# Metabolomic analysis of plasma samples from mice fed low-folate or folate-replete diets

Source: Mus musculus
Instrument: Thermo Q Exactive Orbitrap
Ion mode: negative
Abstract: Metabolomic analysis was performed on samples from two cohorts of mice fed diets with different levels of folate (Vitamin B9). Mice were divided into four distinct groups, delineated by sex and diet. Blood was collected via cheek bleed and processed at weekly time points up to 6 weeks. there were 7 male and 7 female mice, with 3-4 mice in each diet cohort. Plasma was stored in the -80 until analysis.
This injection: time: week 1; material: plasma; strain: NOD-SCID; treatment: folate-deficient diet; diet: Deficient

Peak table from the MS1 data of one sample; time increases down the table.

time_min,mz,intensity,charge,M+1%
13.61,243.082,3.3e4,-,-
13.63,96.009,6.9e4,-,-
13.63,181.060,5.9e4,-,-
13.67,121.030,2.7e5,-,-
13.67,153.113,2.3e5,-,-
13.67,251.063,4.6e4,-,-
13.71,144.046,3.3e4,-,-
13.75,291.056,7.7e4,-,-
13.75,321.201,3.8e4,-,-
13.87,95.980,1.7e5,-,-
13.87,188.940,5.3e4,-,-
13.89,196.929,3.6e4,-,-
13.92,162.961,8.4e4,-,-
13.92,228.932,4.1e4,-,-
13.96,95.980,1.6e5,-,-
13.98,341.193,1.6e5,1,12
13.98,315.046,3.8e4,-,-
14.02,279.069,4.8e4,-,-
14.06,80.965,2.6e5,-,-
14.06,253.077,4.6e4,-,-
14.08,173.099,6.4e4,-,-
14.08,125.900,4.9e4,-,-
14.10,384.193,1.5e5,1,14
14.10,385.174,6.2e4,-,-
14.10,401.189,4.3e4,-,-
14.10,445.194,3.5e4,-,-
14.10,705.452,3.3e4,-,-
14.12,178.060,4.6e5,-,-
14.12,521.329,2.5e5,1,18
14.12,347.217,2.1e5,1,14
14.12,174.102,1.4e5,-,-
14.12,391.181,1.4e5,-,-
14.12,128.036,1.0e5,-,-
14.12,211.061,8.3e4,-,-
14.12,565.294,8.2e4,1,21
14.12,357.225,6.8e4,-,-
14.12,213.085,6.1e4,-,-
14.12,695.444,5.3e4,1,31
14.12,355.056,3.4e4,-,-
14.12,619.308,3.3e4,-,-
14.14,94.993,7.5e4,-,-
14.14,271.082,5.3e4,-,-
14.14,251.053,3.4e4,-,-
14.14,235.122,3.3e4,-,-
14.16,156.078,3.2e5,-,-
14.16,293.064,1.4e5,-,-
14.16,531.337,9.1e4,1,14
14.16,485.027,3.3e4,-,-
14.18,379.207,2.5e5,-,-
14.18,182.110,6.8e4,-,-
14.18,362.149,5.7e4,-,-
14.18,295.034,3.6e4,-,-
14.18,194.034,3.5e4,-,-
14.20,138.094,3.8e5,-,-
14.20,229.062,6.9e4,-,-
14.20,575.302,3.6e4,-,-
14.20,123.947,3.3e4,-,-
14.22,235.079,2.2e5,-,-
14.22,205.095,1.4e5,-,-
14.22,187.071,5.9e4,-,-
14.22,165.089,4.0e4,-,-
14.24,245.088,3.4e4,-,-
14.32,301.051,9.2e4,-,-
14.34,80.965,2.5e5,-,-
14.44,114.936,9.7e4,-,-
14.44,125.900,3.6e4,-,-
14.52,887.313,1.1e5,2,89
14.52,114.936,9.3e4,-,-
14.56,125.900,5.3e4,-,-
14.58,95.980,1.7e5,-,-
14.60,143.108,3.0e5,-,-
14.60,116.929,1.5e5,-,-
14.60,187.121,6.7e4,-,-
14.64,125.900,4.5e4,-,-
14.64,196.929,3.6e4,-,-
14.70,114.936,9.4e4,-,-
14.72,632.176,4.7e4,1,43
14.76,80.965,2.8e5,-,-
14.76,125.900,4.6e4,-,-
14.86,94.993,8.2e4,-,-
14.91,116.929,2.1e5,-,-
14.95,78.959,5.2e4,-,-
14.95,125.900,4.9e4,-,-
15.05,116.929,2.7e5,-,-
15.09,78.959,5.3e4,-,-
15.15,116.929,2.6e5,-,-
15.15,125.900,5.4e4,-,-
15.21,95.980,1.7e5,-,-
15.25,94.993,1.1e5,-,-
15.27,112.937,2.6e5,-,-
15.31,125.900,4.9e4,-,-
15.39,276.932,8.4e4,-,-
15.39,358.881,7.6e4,-,-
15.47,280.904,7.1e4,-,-
15.51,810.263,3.6e4,-,-
15.54,258.922,1.9e5,-,-
15.54,298.914,1.0e5,-,-
15.54,809.261,1.0e5,2,77
15.54,398.874,3.3e4,-,-
15.56,78.959,5.3e4,-,-
